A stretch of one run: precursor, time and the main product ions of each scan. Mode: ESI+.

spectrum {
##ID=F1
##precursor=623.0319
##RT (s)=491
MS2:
(393.963,19)
(413.970,11)
(415.965,12)
(455.981,16)
(475.988,21)
(477.984,32)
(540.004,85)
(541.007,10)
(558.015,33)
(623.032,100)
}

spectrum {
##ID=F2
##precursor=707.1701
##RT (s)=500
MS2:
(170.010,2)
(184.868,5)
(190.887,2)
(200.934,3)
(284.798,3)
(285.991,2)
(302.810,2)
(446.709,4)
(609.408,2)
(707.170,100)
}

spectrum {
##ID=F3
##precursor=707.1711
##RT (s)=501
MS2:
(184.868,2)
(223.043,1)
(224.048,1)
(284.801,1)
(355.060,1)
(356.059,1)
(357.057,2)
(358.062,1)
(373.098,1)
(707.170,100)
}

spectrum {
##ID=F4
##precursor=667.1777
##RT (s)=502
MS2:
(149.019,20)
(184.868,26)
(225.029,28)
(284.802,21)
(341.010,26)
(359.020,100)
(360.021,20)
(361.018,19)
(429.083,17)
(622.030,25)
}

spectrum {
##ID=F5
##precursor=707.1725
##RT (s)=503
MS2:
(182.868,2)
(184.868,3)
(200.931,2)
(284.800,5)
(284.993,2)
(285.801,2)
(342.756,2)
(346.780,3)
(356.064,2)
(707.172,100)
}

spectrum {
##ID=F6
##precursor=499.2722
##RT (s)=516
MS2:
(158.939,5)
(162.885,5)
(169.060,3)
(182.871,5)
(184.868,21)
(284.801,5)
(346.775,4)
(355.075,3)
(497.388,4)
(499.272,100)
}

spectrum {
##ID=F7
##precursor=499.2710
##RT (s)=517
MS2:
(90.944,4)
(158.941,9)
(162.880,3)
(184.866,22)
(185.869,4)
(252.861,5)
(284.799,12)
(346.772,3)
(497.494,3)
(499.271,100)
}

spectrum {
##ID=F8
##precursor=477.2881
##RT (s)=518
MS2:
(147.090,10)
(184.869,13)
(253.027,100)
(254.029,17)
(271.040,9)
(309.095,55)
(310.102,7)
(327.102,6)
(365.160,42)
(366.158,14)
}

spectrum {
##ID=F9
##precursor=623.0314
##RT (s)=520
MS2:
(393.963,22)
(413.969,13)
(415.966,12)
(455.982,17)
(475.991,18)
(477.984,34)
(540.003,85)
(541.005,13)
(558.014,30)
(623.032,100)
}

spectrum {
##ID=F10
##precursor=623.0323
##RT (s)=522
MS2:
(393.962,18)
(413.970,12)
(415.966,11)
(455.984,16)
(475.990,18)
(477.987,32)
(540.004,90)
(541.007,10)
(558.015,24)
(623.032,100)
}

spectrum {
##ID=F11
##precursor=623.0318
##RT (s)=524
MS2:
(331.943,11)
(393.963,18)
(413.970,15)
(415.966,9)
(455.981,17)
(475.989,19)
(477.985,34)
(540.003,86)
(558.015,33)
(623.032,100)
}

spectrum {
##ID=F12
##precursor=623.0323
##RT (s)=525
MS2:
(351.950,8)
(393.962,17)
(415.965,8)
(455.982,14)
(475.990,13)
(477.985,31)
(540.005,76)
(541.006,8)
(558.016,22)
(623.032,100)
}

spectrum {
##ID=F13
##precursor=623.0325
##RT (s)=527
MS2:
(393.964,22)
(413.971,12)
(415.966,12)
(455.984,18)
(475.990,19)
(477.985,31)
(540.005,92)
(541.004,11)
(558.015,34)
(623.032,100)
}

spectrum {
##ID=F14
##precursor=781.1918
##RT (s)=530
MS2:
(284.996,2)
(299.052,2)
(300.059,2)
(301.046,2)
(355.063,3)
(356.064,4)
(357.058,2)
(358.058,2)
(373.091,3)
(781.193,100)
}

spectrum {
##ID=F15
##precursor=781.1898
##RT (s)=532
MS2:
(184.868,2)
(281.035,3)
(284.799,4)
(299.044,2)
(301.052,2)
(356.064,5)
(357.058,4)
(359.019,2)
(359.055,3)
(781.192,100)
}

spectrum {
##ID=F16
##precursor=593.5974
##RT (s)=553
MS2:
(90.945,3)
(184.869,5)
(190.880,3)
(309.313,20)
(310.299,100)
(311.301,23)
(312.309,5)
(327.326,35)
(328.330,6)
(593.600,8)
}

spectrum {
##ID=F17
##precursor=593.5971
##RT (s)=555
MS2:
(184.868,4)
(282.265,3)
(284.798,4)
(309.314,17)
(310.298,100)
(311.301,20)
(312.308,4)
(327.327,17)
(328.328,4)
(593.600,4)
}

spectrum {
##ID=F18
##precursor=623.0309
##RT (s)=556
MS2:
(393.963,19)
(413.970,11)
(415.968,9)
(455.981,14)
(475.990,15)
(477.984,28)
(540.003,74)
(541.006,10)
(558.013,23)
(623.032,100)
}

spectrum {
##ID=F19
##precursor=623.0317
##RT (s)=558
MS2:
(393.960,20)
(413.968,14)
(415.967,12)
(455.982,15)
(475.988,24)
(477.985,36)
(540.005,79)
(541.004,12)
(558.016,32)
(623.033,100)
}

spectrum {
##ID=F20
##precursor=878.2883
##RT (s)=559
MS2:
(355.056,19)
(359.045,29)
(433.069,40)
(467.098,46)
(468.099,23)
(541.118,100)
(542.119,42)
(543.113,39)
(544.116,28)
(616.139,18)
}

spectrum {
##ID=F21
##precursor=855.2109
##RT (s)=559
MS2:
(223.047,6)
(299.052,8)
(355.060,18)
(356.060,12)
(357.057,13)
(359.019,6)
(360.017,5)
(372.095,6)
(373.090,8)
(855.211,100)
}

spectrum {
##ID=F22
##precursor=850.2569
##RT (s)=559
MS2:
(223.046,23)
(281.037,15)
(284.995,15)
(299.050,38)
(355.060,100)
(356.061,42)
(357.058,25)
(359.019,29)
(371.094,30)
(429.081,33)
}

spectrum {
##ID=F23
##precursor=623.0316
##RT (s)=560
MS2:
(393.962,20)
(413.972,14)
(415.966,11)
(455.982,21)
(475.988,20)
(477.986,31)
(540.004,95)
(541.007,11)
(558.016,23)
(623.032,100)
}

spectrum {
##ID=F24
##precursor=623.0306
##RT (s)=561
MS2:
(351.952,11)
(393.963,22)
(413.969,11)
(415.968,12)
(455.983,21)
(475.989,19)
(477.988,38)
(540.002,100)
(558.015,32)
(623.034,92)
}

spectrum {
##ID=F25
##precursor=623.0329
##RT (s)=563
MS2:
(393.965,12)
(413.970,15)
(415.967,10)
(455.984,13)
(475.990,14)
(477.986,30)
(540.003,84)
(541.007,13)
(558.017,23)
(623.030,100)
}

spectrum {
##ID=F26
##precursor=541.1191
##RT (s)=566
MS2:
(82.910,6)
(168.031,4)
(225.023,5)
(283.035,4)
(283.269,8)
(299.045,9)
(300.048,5)
(301.045,11)
(302.057,4)
(541.118,100)
}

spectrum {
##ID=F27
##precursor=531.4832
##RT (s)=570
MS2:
(90.946,13)
(158.940,33)
(175.013,6)
(200.933,6)
(226.932,13)
(228.015,4)
(284.795,4)
(345.196,4)
(529.372,8)
(531.483,100)
}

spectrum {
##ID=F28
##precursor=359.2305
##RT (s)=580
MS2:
(90.944,14)
(177.069,4)
(184.868,12)
(190.880,4)
(359.230,100)
}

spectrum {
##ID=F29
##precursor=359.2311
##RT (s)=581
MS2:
(90.944,11)
(132.958,5)
(158.942,5)
(184.866,6)
(357.196,6)
(359.231,100)
}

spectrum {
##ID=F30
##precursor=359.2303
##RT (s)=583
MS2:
(90.943,18)
(177.061,5)
(357.185,4)
(357.246,5)
(359.232,100)
}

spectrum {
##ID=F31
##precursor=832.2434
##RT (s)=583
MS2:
(221.065,23)
(226.933,17)
(239.078,23)
(281.037,27)
(299.051,35)
(355.059,100)
(356.062,27)
(357.061,19)
(359.018,17)
(415.029,17)
}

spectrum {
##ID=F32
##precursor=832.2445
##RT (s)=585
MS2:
(221.066,20)
(226.934,21)
(239.078,37)
(281.037,20)
(299.049,36)
(300.053,16)
(355.060,100)
(356.059,35)
(357.057,19)
(359.017,21)
}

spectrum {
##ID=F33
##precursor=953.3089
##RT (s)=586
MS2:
(433.073,60)
(467.095,42)
(468.095,16)
(507.095,17)
(541.119,100)
(542.120,53)
(543.115,43)
(544.115,20)
(615.138,20)
(617.146,18)
}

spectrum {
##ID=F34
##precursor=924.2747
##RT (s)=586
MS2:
(223.047,20)
(226.937,17)
(299.047,30)
(355.059,100)
(356.066,38)
(357.060,19)
(359.019,24)
(371.093,60)
(429.083,31)
(430.085,17)
}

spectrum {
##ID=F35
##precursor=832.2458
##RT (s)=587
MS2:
(221.065,20)
(226.933,20)
(239.078,38)
(284.996,16)
(299.048,54)
(355.060,100)
(356.062,46)
(357.062,18)
(359.017,21)
(415.029,22)
}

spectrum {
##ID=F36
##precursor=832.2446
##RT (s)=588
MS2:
(221.066,19)
(225.024,15)
(226.933,23)
(239.078,38)
(299.049,39)
(355.060,100)
(356.062,27)
(357.057,17)
(359.016,18)
(415.031,17)
}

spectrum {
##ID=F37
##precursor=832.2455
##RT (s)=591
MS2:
(221.067,19)
(225.025,15)
(226.932,15)
(239.080,42)
(284.996,15)
(299.048,40)
(355.060,100)
(356.061,37)
(357.059,22)
(359.019,23)
}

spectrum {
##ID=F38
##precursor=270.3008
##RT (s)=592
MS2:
(71.050,6)
(146.976,4)
(184.182,4)
(186.202,28)
(187.198,5)
(187.213,5)
(204.041,4)
(226.237,16)
(270.301,100)
}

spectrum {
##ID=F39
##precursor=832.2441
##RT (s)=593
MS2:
(221.066,20)
(239.078,34)
(281.036,18)
(299.048,50)
(300.052,16)
(355.061,100)
(356.062,29)
(357.057,20)
(359.019,16)
(415.030,18)
}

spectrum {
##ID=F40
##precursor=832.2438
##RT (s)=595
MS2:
(221.067,18)
(226.934,17)
(239.077,38)
(281.037,14)
(299.048,34)
(355.060,100)
(356.061,28)
(357.057,19)
(359.021,18)
(415.030,14)
}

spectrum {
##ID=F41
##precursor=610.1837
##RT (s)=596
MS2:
(149.021,13)
(200.932,11)
(221.066,20)
(239.078,34)
(284.996,31)
(299.049,28)
(355.059,100)
(356.061,33)
(357.059,16)
(418.987,13)
}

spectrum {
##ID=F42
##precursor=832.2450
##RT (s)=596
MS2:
(221.066,23)
(226.933,17)
(239.079,41)
(281.036,16)
(299.048,46)
(355.061,100)
(356.062,47)
(357.058,21)
(359.018,20)
(415.028,18)
}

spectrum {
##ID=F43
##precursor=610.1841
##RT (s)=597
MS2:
(149.020,16)
(221.066,16)
(239.079,36)
(281.036,14)
(284.997,38)
(299.048,38)
(355.060,100)
(356.062,34)
(357.060,17)
(418.988,12)
}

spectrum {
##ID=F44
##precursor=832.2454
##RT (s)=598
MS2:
(226.933,23)
(239.078,55)
(240.081,21)
(281.037,20)
(299.048,46)
(355.060,100)
(356.061,27)
(357.061,17)
(359.020,23)
(415.031,19)
}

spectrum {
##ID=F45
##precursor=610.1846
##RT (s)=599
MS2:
(149.019,18)
(200.932,28)
(221.066,19)
(239.078,33)
(281.038,18)
(284.995,44)
(299.051,26)
(355.060,100)
(356.063,37)
(418.992,17)
}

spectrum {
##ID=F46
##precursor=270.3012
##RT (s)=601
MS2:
(142.134,4)
(186.201,46)
(226.237,9)
(227.238,3)
(270.300,100)
}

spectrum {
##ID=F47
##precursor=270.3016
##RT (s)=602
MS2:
(132.961,7)
(156.153,3)
(184.184,5)
(186.201,43)
(187.203,5)
(204.042,6)
(226.237,12)
(227.239,5)
(254.229,3)
(270.302,100)
}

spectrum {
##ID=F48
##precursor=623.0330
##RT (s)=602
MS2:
(90.943,12)
(216.904,12)
(226.936,17)
(393.966,18)
(413.965,16)
(415.963,12)
(477.985,20)
(540.001,84)
(558.016,23)
(623.033,100)
}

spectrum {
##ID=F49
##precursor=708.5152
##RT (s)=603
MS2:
(439.197,10)
(495.264,66)
(496.267,25)
(551.327,100)
(552.329,38)
(553.337,10)
(607.391,89)
(608.395,49)
(663.454,58)
(664.463,37)
}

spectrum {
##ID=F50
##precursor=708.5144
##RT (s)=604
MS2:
(439.201,24)
(495.263,100)
(496.266,27)
(551.327,100)
(552.332,37)
(607.392,98)
(608.393,42)
(609.398,11)
(663.454,79)
(664.458,34)
}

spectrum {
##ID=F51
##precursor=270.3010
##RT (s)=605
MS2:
(102.098,4)
(156.152,3)
(184.179,3)
(185.187,3)
(186.200,45)
(226.236,10)
(268.252,7)
(270.302,100)
}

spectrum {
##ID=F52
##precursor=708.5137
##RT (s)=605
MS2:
(439.197,16)
(495.262,90)
(496.266,32)
(551.326,100)
(552.330,38)
(607.391,92)
(608.394,41)
(609.396,9)
(663.454,77)
(664.456,39)
}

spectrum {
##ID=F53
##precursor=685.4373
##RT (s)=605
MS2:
(226.934,1)
(685.437,100)
}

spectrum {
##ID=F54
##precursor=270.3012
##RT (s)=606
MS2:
(97.063,3)
(186.200,40)
(187.203,8)
(204.041,5)
(226.235,15)
(270.301,100)
}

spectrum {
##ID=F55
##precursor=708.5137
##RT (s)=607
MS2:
(439.199,14)
(495.263,84)
(496.267,25)
(551.326,100)
(552.330,35)
(607.391,95)
(608.394,41)
(609.398,8)
(663.454,69)
(664.458,36)
}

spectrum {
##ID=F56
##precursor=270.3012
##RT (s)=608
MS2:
(69.034,3)
(186.200,37)
(187.202,7)
(204.040,3)
(226.235,10)
(227.238,4)
(268.248,4)
(270.300,100)
}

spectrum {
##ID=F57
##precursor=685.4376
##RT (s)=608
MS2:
(685.438,100)
}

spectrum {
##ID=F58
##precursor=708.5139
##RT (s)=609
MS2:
(439.198,15)
(495.263,86)
(496.266,28)
(551.327,100)
(552.331,40)
(607.391,93)
(608.395,39)
(663.454,71)
(664.458,36)
(665.461,9)
}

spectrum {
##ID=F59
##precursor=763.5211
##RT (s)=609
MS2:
(101.040,100)
(102.043,6)
(102.098,9)
(158.939,10)
(200.934,12)
(216.903,8)
(226.933,46)
(296.986,9)
(362.918,6)
(559.506,5)
}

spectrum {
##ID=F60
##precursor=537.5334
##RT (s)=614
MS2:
(281.281,16)
(282.265,100)
(283.268,23)
(299.294,24)
(300.296,3)
(537.534,3)
}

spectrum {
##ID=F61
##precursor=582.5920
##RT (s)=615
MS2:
(158.940,2)
(281.281,30)
(282.265,100)
(283.269,17)
(299.292,49)
(300.297,8)
(537.534,18)
(538.536,12)
}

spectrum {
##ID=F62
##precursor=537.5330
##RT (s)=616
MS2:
(281.280,17)
(282.266,100)
(283.270,17)
(299.292,16)
(300.294,4)
}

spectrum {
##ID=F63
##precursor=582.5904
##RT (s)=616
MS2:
(226.935,3)
(281.280,25)
(282.266,100)
(283.268,16)
(299.292,31)
(300.295,11)
(519.527,2)
(537.534,15)
(538.536,6)
(539.535,2)
}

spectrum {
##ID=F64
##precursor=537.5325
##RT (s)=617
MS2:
(200.933,3)
(281.280,17)
(282.266,100)
(283.269,22)
(284.274,4)
(299.292,20)
(300.296,4)
(537.530,3)
}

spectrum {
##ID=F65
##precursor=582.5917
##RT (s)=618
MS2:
(158.939,5)
(226.936,3)
(243.925,3)
(281.281,21)
(282.266,100)
(283.269,22)
(299.293,35)
(300.295,9)
(537.532,19)
(538.536,9)
}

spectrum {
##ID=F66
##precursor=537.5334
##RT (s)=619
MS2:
(158.941,4)
(200.935,4)
(226.934,2)
(281.280,15)
(282.265,100)
(283.268,23)
(284.273,2)
(299.292,15)
(300.292,5)
(537.534,4)
}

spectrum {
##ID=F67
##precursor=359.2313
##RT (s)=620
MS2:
(90.945,12)
(158.940,17)
(226.933,12)
(357.190,5)
(359.231,100)
}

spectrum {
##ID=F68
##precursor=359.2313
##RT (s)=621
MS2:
(90.944,13)
(158.940,11)
(184.961,5)
(226.932,10)
(357.194,11)
(357.270,5)
(359.231,100)
}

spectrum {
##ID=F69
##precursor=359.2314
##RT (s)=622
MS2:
(90.944,13)
(158.940,8)
(177.065,4)
(185.870,5)
(359.231,100)
}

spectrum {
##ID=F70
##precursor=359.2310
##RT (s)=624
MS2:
(90.944,8)
(144.999,4)
(158.937,9)
(226.937,8)
(357.153,5)
(357.189,4)
(359.230,100)
}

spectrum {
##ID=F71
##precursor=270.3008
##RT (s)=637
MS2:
(132.962,5)
(184.184,8)
(186.202,32)
(187.203,5)
(226.236,19)
(227.236,9)
(270.302,100)
}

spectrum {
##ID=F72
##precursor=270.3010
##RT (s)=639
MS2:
(132.964,3)
(134.974,5)
(186.202,26)
(187.208,3)
(226.235,15)
(230.119,3)
(254.231,3)
(268.250,3)
(270.302,100)
}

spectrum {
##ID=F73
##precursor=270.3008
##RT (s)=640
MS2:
(85.065,3)
(86.063,3)
(102.097,8)
(148.990,2)
(184.182,6)
(186.201,35)
(187.202,6)
(226.233,12)
(227.247,3)
(270.301,100)
}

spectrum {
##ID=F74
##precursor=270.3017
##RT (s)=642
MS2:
(102.096,3)
(134.973,4)
(184.190,6)
(186.198,36)
(204.039,4)
(226.234,20)
(227.239,3)
(254.237,5)
(268.253,4)
(270.300,100)
}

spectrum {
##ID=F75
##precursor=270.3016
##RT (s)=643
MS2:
(102.095,3)
(133.954,3)
(186.200,37)
(187.202,7)
(226.235,21)
(227.240,6)
(254.230,4)
(270.300,100)
}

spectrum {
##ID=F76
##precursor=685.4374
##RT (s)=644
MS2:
(158.939,5)
(226.932,11)
(359.023,4)
(364.066,4)
(437.190,3)
(685.437,100)
}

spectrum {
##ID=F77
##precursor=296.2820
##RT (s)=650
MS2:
(85.067,7)
(90.943,100)
(158.940,36)
(226.935,6)
(252.253,6)
(254.270,24)
(255.275,5)
}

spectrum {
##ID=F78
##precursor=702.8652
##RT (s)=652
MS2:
(158.939,16)
(160.998,4)
(200.933,6)
(226.933,100)
(227.936,6)
(281.039,7)
(294.924,10)
(362.915,10)
(430.906,9)
(636.162,7)
}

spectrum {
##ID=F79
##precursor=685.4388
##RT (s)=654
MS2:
(90.945,13)
(158.940,6)
(216.899,5)
(226.931,8)
(255.109,5)
(685.438,100)
}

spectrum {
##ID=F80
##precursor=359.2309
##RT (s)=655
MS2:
(64.939,4)
(90.943,26)
(156.961,4)
(158.939,12)
(222.956,4)
(357.191,5)
(359.232,100)
}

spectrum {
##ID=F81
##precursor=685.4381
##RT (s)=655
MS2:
(226.936,14)
(619.015,5)
(682.554,4)
(685.439,100)
}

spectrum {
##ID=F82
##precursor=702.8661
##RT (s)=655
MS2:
(158.940,18)
(226.934,100)
(227.937,6)
(294.924,6)
(355.058,6)
(362.918,17)
(430.913,4)
(607.390,4)
(633.149,6)
(663.448,6)
}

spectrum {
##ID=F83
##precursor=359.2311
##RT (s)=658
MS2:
(90.943,35)
(158.939,13)
(237.107,5)
(359.230,100)
}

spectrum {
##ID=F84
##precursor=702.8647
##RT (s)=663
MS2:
(90.944,11)
(158.939,23)
(223.044,8)
(225.034,5)
(226.934,100)
(227.938,5)
(294.921,9)
(362.919,19)
(633.148,4)
(663.460,5)
}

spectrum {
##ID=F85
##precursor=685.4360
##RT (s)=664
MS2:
(90.945,7)
(175.012,5)
(200.936,5)
(226.932,4)
(483.033,4)
(545.258,4)
(670.129,4)
(683.286,5)
(685.436,100)
}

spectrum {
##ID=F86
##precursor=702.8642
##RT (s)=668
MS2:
(90.941,5)
(158.940,30)
(226.934,100)
(284.992,4)
(294.925,4)
(299.048,4)
(355.060,4)
(362.919,20)
(430.903,3)
(633.145,4)
}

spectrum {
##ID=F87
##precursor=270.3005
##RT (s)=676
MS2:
(83.054,4)
(85.067,4)
(184.184,7)
(186.200,24)
(204.041,3)
(226.234,18)
(227.238,8)
(230.128,4)
(270.301,100)
}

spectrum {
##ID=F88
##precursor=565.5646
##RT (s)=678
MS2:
(158.940,36)
(226.934,51)
(281.281,15)
(282.265,100)
(283.268,22)
(299.291,29)
(309.316,21)
(310.299,97)
(311.302,19)
(327.325,24)
}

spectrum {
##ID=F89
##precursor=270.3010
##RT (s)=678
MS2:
(97.070,3)
(142.134,4)
(184.185,5)
(186.201,19)
(187.204,3)
(226.234,8)
(227.240,3)
(270.301,100)
}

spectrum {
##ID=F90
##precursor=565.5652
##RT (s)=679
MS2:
(158.940,36)
(226.933,40)
(281.280,16)
(282.266,95)
(283.270,26)
(299.293,21)
(309.314,19)
(310.299,100)
(311.301,19)
(327.324,22)
}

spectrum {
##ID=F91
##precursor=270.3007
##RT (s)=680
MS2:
(83.051,8)
(102.096,4)
(132.963,4)
(184.184,5)
(186.201,35)
(187.202,6)
(226.234,19)
(227.238,4)
(230.125,5)
(270.302,100)
}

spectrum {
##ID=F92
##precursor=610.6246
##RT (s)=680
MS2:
(281.279,13)
(282.266,100)
(299.292,35)
(300.298,10)
(309.312,15)
(310.299,72)
(311.299,23)
(327.325,29)
(328.334,12)
(565.568,46)
}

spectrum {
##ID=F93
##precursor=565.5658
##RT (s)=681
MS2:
(158.940,44)
(226.934,53)
(281.280,22)
(282.265,96)
(283.269,17)
(299.293,21)
(309.315,17)
(310.299,100)
(311.303,16)
(327.326,24)
}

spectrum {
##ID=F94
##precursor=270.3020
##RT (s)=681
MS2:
(72.045,6)
(83.052,5)
(97.067,9)
(184.186,5)
(186.201,20)
(187.205,5)
(226.234,36)
(231.113,3)
(268.250,7)
(270.301,100)
}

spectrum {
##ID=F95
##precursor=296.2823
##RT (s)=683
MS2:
(90.944,100)
(100.082,8)
(158.939,36)
(226.935,14)
(254.270,18)
(255.275,14)
(296.282,13)
}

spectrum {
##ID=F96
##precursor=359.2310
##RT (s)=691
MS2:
(90.943,14)
(156.967,8)
(158.939,9)
(226.934,5)
(357.189,8)
(359.229,100)
}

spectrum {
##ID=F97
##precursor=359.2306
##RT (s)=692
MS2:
(90.943,17)
(156.965,5)
(158.940,13)
(357.197,5)
(359.230,100)
}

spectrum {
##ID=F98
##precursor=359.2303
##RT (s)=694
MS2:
(90.943,12)
(156.965,7)
(158.941,10)
(226.933,5)
(357.157,7)
(359.228,100)
}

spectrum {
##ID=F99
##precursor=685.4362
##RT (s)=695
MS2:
(191.006,5)
(200.988,7)
(225.027,6)
(226.937,5)
(685.434,100)
}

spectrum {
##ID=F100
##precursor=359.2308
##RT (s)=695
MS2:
(90.944,15)
(91.018,5)
(158.938,7)
(177.064,7)
(226.931,6)
(359.231,100)
}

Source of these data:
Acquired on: maXis
Sample: run type: blank; method: C18 reversed phase LC-MS/MS, maXis Q-TOF, ESI
Dataset: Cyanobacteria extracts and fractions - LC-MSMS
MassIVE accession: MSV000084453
